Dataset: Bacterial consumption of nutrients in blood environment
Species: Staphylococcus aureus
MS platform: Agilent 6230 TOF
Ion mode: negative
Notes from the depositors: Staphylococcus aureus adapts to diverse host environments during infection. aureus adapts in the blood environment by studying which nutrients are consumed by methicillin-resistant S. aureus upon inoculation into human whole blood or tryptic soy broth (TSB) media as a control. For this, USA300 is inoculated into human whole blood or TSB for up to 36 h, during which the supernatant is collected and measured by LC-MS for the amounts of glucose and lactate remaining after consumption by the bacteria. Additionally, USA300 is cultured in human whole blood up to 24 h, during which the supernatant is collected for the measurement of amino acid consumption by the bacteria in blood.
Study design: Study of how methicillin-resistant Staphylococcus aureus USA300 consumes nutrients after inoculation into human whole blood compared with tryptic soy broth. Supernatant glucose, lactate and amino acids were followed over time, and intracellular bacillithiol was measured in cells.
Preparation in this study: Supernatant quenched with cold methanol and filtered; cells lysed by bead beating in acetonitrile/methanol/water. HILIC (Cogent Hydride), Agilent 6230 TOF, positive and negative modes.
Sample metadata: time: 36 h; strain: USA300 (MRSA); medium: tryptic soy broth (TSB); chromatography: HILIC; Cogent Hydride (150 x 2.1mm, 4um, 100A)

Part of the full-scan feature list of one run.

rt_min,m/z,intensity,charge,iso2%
3.85,749.375,6.7e3,-,-
3.86,599.526,3.0e4,1,-
3.86,374.175,1.5e4,-,-
3.86,299.081,1.3e4,-,-
3.86,300.055,1.2e4,-,-
3.86,363.119,1.2e4,-,-
3.86,313.098,1.0e4,-,-
3.86,544.250,7.5e3,-,-
3.86,505.208,7.4e3,-,-
3.86,703.167,7.1e3,-,-
3.86,204.036,6.7e3,-,-
3.86,636.308,5.9e3,-,-
3.88,581.211,4.7e4,-,-
3.88,533.217,3.5e4,-,-
3.88,388.202,3.3e4,-,-
3.88,457.248,2.8e4,-,-
3.88,652.298,2.7e4,1,23
3.88,509.244,2.5e4,-,-
3.88,298.070,2.3e4,-,-
3.88,295.094,2.3e4,-,-
3.88,583.215,2.1e4,-,-
3.88,362.108,1.9e4,-,-
3.88,236.090,1.9e4,-,-
3.88,416.138,1.8e4,-,-
3.88,591.244,1.7e4,-,-
3.88,324.098,1.5e4,-,-
3.88,582.225,1.4e4,-,-
3.88,301.120,1.4e4,-,-
3.88,427.215,1.4e4,-,-
3.88,577.334,1.4e4,-,-
3.88,375.107,1.4e4,-,-
3.88,496.285,1.3e4,-,-
3.88,407.158,1.3e4,-,-
3.88,260.125,1.3e4,-,-
3.88,733.387,1.2e4,-,-
3.88,326.113,1.2e4,-,-
3.88,383.131,1.2e4,-,-
3.88,514.244,1.2e4,-,-
3.88,480.257,1.2e4,-,-
3.88,372.178,1.2e4,-,-
3.88,338.120,1.1e4,-,-
3.88,626.282,1.1e4,-,-
3.88,418.167,1.1e4,-,-
3.88,510.240,1.0e4,-,-
3.88,592.270,9.9e3,-,-
3.88,670.302,9.6e3,-,-
3.88,491.229,9.6e3,-,-
3.88,316.115,9.3e3,-,-
3.88,433.178,8.9e3,-,-
3.88,589.274,8.5e3,-,-
3.88,157.009,8.5e3,-,-
3.88,431.173,8.4e3,-,-
3.88,584.245,8.4e3,-,-
3.88,503.234,8.4e3,-,-
3.88,560.279,8.1e3,-,-
3.88,548.275,8.0e3,-,-
3.88,624.274,7.9e3,-,-
3.88,272.075,7.8e3,-,-
3.88,335.147,7.8e3,-,-
3.88,819.454,7.7e3,-,-
3.88,339.195,7.5e3,-,-
3.88,649.200,7.1e3,-,-
3.88,767.373,7.1e3,-,-
3.90,450.143,2.8e4,-,-
3.90,334.150,2.6e4,-,-
3.90,501.224,2.5e4,-,-
3.90,445.197,2.3e4,-,-
3.90,470.194,2.0e4,-,-
3.90,426.179,1.7e4,-,-
3.90,432.179,1.6e4,-,-
3.90,365.160,1.6e4,-,-
3.90,466.157,1.5e4,-,-
3.90,422.189,1.5e4,-,-
3.90,483.200,1.3e4,-,-
3.90,512.268,1.2e4,-,-
3.90,235.044,1.1e4,-,-
3.90,267.084,1.1e4,-,-
3.90,332.093,9.6e3,-,-
3.90,627.556,9.2e3,-,-
3.90,558.281,7.5e3,-,-
3.90,725.363,6.1e3,-,-
3.91,353.136,3.5e4,-,-
3.91,464.154,3.1e4,-,-
3.91,315.145,2.2e4,-,-
3.91,452.146,1.6e4,-,-
3.91,601.527,1.0e4,-,-
3.91,639.174,9.3e3,-,-
3.91,542.279,8.4e3,-,-
3.91,248.047,7.3e3,-,-
3.91,138.890,6.6e3,-,-
3.93,471.269,3.0e4,-,-
3.93,295.097,2.4e4,-,-
3.93,419.199,2.2e4,-,-
3.93,382.114,1.8e4,-,-
3.93,247.090,1.6e4,-,-
3.93,430.203,1.4e4,-,-
3.93,392.145,1.3e4,-,-
3.93,423.173,1.0e4,-,-
3.93,622.311,9.0e3,-,-
3.93,294.088,8.5e3,-,-
